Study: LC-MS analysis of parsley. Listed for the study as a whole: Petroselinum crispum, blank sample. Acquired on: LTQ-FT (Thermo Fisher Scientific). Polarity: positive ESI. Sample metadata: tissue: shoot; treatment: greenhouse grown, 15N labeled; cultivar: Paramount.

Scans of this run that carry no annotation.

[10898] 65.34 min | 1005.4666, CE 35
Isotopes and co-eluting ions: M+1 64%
strong (>30%): 695.263 843.261
medium (5-30%): 825.437 857.370
weak (<5%): 677.395 767.401 987.433

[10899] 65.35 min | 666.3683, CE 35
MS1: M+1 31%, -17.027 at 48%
strong (>30%): 287.062 325.195 326.322 326.992 469.684 470.551 535.197 631.776 649.147 649.827

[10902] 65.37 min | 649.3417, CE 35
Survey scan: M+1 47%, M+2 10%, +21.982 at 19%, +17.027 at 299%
strong (>30%): 432.998 605.484 631.430
medium (5-30%): 271.056 451.284 517.389 561.223 599.376 616.638 618.173

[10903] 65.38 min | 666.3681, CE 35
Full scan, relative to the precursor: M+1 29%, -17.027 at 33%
strong (>30%): 287.141 470.471 649.250
medium (5-30%): 325.242 326.205 455.147 487.840 532.689 535.263 632.221

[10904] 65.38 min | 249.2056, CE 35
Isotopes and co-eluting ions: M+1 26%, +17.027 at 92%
strong (>30%): 114.934 172.979
medium (5-30%): 101.016 117.008 174.928 203.164 231.022
weak (<5%): 213.031 221.119

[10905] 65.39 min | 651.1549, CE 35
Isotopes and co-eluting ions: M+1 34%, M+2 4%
strong (>30%): 271.027 272.091 519.298 520.099
weak (<5%): 434.020 476.207 565.528 566.240

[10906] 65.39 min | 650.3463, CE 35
strong (>30%): 271.082 632.255
medium (5-30%): 330.191 371.165 503.278 518.967 574.385 597.333 608.548 635.699

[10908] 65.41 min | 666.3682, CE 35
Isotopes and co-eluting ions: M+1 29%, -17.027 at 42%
strong (>30%): 234.035 287.166 325.091 470.312 623.117 648.683 649.325
medium (5-30%): 326.179 632.279 635.440

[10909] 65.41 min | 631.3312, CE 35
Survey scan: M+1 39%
strong (>30%): 307.248 349.312 415.338 433.288 451.332
medium (5-30%): 215.174 239.098 323.304 469.265 613.341

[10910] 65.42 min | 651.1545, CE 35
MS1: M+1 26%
strong (>30%): 271.093 272.134 519.281 520.217
medium (5-30%): 434.087 565.881
weak (<5%): 404.145 433.002 476.261 634.172

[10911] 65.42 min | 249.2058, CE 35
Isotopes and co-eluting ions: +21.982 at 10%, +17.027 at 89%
strong (>30%): 173.006
medium (5-30%): 100.961 114.995 116.943 175.002 231.061
weak (<5%): 221.085

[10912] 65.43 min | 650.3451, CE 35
strong (>30%): 271.075 519.144 588.488 632.078
medium (5-30%): 230.977 475.309 568.879 604.190 617.840 633.051

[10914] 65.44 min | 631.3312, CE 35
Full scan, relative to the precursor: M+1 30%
strong (>30%): 307.204 341.399 415.248 433.322 451.182 469.338
medium (5-30%): 215.234 233.110 349.280 613.334

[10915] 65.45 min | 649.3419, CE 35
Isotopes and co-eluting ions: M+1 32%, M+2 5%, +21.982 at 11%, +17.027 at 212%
strong (>30%): 474.888 614.921 618.196 631.917
medium (5-30%): 271.091 501.216 519.059 597.128 605.743 606.466

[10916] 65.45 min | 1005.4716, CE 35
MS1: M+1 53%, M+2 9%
strong (>30%): 696.383 844.436
medium (5-30%): 695.528 826.385 843.458 858.326 988.419
weak (<5%): 677.751 768.332 808.171

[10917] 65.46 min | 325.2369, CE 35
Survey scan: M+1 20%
strong (>30%): 215.226 233.191 268.147 269.149 307.239
medium (5-30%): 251.194 297.252
weak (<5%): 135.072 159.131 235.151

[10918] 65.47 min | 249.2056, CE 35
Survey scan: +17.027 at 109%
strong (>30%): 173.027
medium (5-30%): 114.909 116.959 174.935 231.023
weak (<5%): 100.907

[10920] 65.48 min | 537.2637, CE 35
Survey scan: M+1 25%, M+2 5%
strong (>30%): 373.219
medium (5-30%): 355.227
weak (<5%): 391.315

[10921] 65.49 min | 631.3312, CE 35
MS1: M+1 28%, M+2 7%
strong (>30%): 307.351 415.364 433.238 451.220
medium (5-30%): 215.179 341.258 349.269 397.326 469.410 613.231

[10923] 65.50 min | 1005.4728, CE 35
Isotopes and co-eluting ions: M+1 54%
strong (>30%): 696.428 844.287
medium (5-30%): 695.373 768.435 825.596 826.516 843.513 858.437 988.215
weak (<5%): 842.711

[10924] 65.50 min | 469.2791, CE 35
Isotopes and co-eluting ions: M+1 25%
strong (>30%): 215.103 307.312 433.316 451.201
medium (5-30%): 173.185 233.124 305.224 323.225 341.323 415.345

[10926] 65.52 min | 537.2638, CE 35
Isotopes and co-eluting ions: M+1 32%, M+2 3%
strong (>30%): 373.237
medium (5-30%): 355.200

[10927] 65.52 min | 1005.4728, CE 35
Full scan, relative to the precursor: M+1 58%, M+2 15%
strong (>30%): 696.338 844.336
medium (5-30%): 678.322 695.375 826.393 843.463 858.329 988.439
weak (<5%): 808.225 825.441

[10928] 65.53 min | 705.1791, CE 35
strong (>30%): 540.239 541.298 599.340
medium (5-30%): 271.174 570.346 598.551 637.955 648.242 690.888 696.037

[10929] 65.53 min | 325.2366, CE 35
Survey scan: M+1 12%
strong (>30%): 233.195 268.199 269.139 307.240
medium (5-30%): 215.177
weak (<5%): 135.050 205.172 212.042 213.146 289.222

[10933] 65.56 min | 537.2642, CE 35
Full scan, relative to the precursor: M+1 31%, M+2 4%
strong (>30%): 373.208
medium (5-30%): 355.263
weak (<5%): 391.214 519.156

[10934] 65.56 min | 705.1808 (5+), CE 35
strong (>30%): 540.192 541.351 599.286 647.516 811.482 868.353 869.439 1138.622 1139.531
medium (5-30%): 686.852

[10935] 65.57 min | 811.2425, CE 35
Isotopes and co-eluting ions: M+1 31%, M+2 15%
strong (>30%): 271.165 519.114
medium (5-30%): 433.190 563.174 725.026
weak (<5%): 313.027 475.225

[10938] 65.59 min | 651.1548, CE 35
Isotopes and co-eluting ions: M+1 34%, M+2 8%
strong (>30%): 271.050 519.108
medium (5-30%): 565.129
weak (<5%): 433.111

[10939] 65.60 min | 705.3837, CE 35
strong (>30%): 541.299 598.365 599.345 648.029
medium (5-30%): 271.118 540.256 570.287 581.053 691.059 696.078

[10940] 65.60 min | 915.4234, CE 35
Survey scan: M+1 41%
strong (>30%): 753.280
medium (5-30%): 631.298 663.451 735.358
weak (<5%): 861.202 879.303 897.300

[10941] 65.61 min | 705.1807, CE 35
strong (>30%): 540.281 541.403 599.434 687.181
medium (5-30%): 513.404 569.900 598.692 647.969 690.690 695.913

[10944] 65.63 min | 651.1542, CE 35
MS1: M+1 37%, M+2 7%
strong (>30%): 271.071 519.156
medium (5-30%): 433.086
weak (<5%): 475.149 565.202

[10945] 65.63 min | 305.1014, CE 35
strong (>30%): 202.978

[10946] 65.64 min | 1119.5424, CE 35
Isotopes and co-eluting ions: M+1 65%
strong (>30%): 795.413 957.378
medium (5-30%): 673.456 705.285 794.793 819.557 921.456 1083.424
weak (<5%): 903.501 939.325

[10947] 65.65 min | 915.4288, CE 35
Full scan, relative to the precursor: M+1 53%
strong (>30%): 753.358
medium (5-30%): 631.453 663.410 735.399
weak (<5%): 777.425 861.469 879.235 897.299

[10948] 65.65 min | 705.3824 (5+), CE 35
strong (>30%): 541.348 599.404 648.096 810.276 811.411 868.265 869.449 1138.399 1139.575
medium (5-30%): 598.357

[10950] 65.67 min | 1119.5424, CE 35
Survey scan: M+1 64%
strong (>30%): 795.469 957.351
medium (5-30%): 705.368 794.842 921.418
weak (<5%): 673.304 777.302 837.376 939.533 1083.327

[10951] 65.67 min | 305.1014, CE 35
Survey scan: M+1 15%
strong (>30%): 203.034

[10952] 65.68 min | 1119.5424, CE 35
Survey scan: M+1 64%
strong (>30%): 796.449 958.347
medium (5-30%): 795.389 922.563 957.439
weak (<5%): 778.383 903.856 956.672 1084.435 1102.399

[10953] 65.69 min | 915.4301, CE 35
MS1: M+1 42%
strong (>30%): 753.282
medium (5-30%): 631.348 663.370 735.328
weak (<5%): 645.323 861.403

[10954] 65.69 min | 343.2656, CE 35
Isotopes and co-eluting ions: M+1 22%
strong (>30%): 325.276
medium (5-30%): 314.385
weak (<5%): 307.229

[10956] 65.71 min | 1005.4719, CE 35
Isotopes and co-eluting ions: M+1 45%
strong (>30%): 695.329 843.380
medium (5-30%): 825.307 857.193
weak (<5%): 677.455 875.317 929.324 987.386

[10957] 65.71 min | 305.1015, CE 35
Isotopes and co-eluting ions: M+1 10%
strong (>30%): 203.026

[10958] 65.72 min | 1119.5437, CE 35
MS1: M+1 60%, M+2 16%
strong (>30%): 795.357 957.257
medium (5-30%): 705.380 903.572 921.490 1083.334
weak (<5%): 777.177 837.303 939.404

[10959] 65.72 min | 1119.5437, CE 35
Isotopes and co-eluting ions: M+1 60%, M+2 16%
strong (>30%): 796.407 958.364
medium (5-30%): 706.486 795.301 820.482 904.298 922.439 957.413 1084.323
weak (<5%): 705.666

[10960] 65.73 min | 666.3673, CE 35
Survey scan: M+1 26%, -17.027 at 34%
strong (>30%): 378.202 537.880 603.188 648.432
medium (5-30%): 344.099 362.123 469.137 590.258 621.789 647.660

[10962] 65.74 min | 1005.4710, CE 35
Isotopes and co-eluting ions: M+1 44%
strong (>30%): 695.365 843.332
medium (5-30%): 825.292 857.154 987.360
weak (<5%): 677.451 713.210 807.398

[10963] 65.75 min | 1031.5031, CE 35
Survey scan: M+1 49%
strong (>30%): 739.241 869.283 901.358
medium (5-30%): 591.382 851.339
weak (<5%): 847.532 955.421 1013.420

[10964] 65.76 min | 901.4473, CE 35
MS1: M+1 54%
strong (>30%): 739.399
medium (5-30%): 617.391 649.429 721.274 763.518 847.570 865.426

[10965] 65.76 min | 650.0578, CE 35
strong (>30%): 631.391
medium (5-30%): 270.967 407.378 487.366 501.409 589.423 615.489 617.400 621.898 632.299

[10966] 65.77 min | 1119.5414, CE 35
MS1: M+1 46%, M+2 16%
strong (>30%): 796.314 958.417
medium (5-30%): 706.262 795.340 904.355 922.288 957.541 1084.495
weak (<5%): 778.380 820.319

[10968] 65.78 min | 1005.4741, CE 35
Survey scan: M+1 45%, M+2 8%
strong (>30%): 695.287 843.267
medium (5-30%): 677.375 825.318 857.174 987.355
weak (<5%): 713.334

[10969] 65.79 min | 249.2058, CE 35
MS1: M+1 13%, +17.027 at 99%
strong (>30%): 114.899 172.976
medium (5-30%): 116.955 230.973
weak (<5%): 100.983 132.877 174.883 191.015 203.064

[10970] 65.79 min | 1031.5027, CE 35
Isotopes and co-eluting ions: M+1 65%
strong (>30%): 739.316 869.404 901.314
medium (5-30%): 591.445 851.271 955.390
weak (<5%): 781.321 787.405 793.388

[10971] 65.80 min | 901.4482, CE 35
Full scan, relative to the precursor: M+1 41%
strong (>30%): 739.309
medium (5-30%): 617.399 649.413 721.444 847.441
weak (<5%): 763.467 865.498

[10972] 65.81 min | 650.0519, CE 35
strong (>30%): 631.064
medium (5-30%): 255.202 378.114 483.261 487.173 585.425 593.675 603.546 617.226 632.213

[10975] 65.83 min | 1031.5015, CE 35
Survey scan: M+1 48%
strong (>30%): 739.299 869.454 901.300
medium (5-30%): 591.425 851.359 868.839
weak (<5%): 740.460 779.366 955.284 1013.235

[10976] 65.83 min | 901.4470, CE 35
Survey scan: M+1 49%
strong (>30%): 739.341
medium (5-30%): 617.454 649.426 721.325 847.404 865.486
weak (<5%): 631.461 763.529 883.365

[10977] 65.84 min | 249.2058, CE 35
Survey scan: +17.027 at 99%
strong (>30%): 172.919
medium (5-30%): 100.879 114.865 117.020 175.001 231.041
weak (<5%): 193.123 203.106
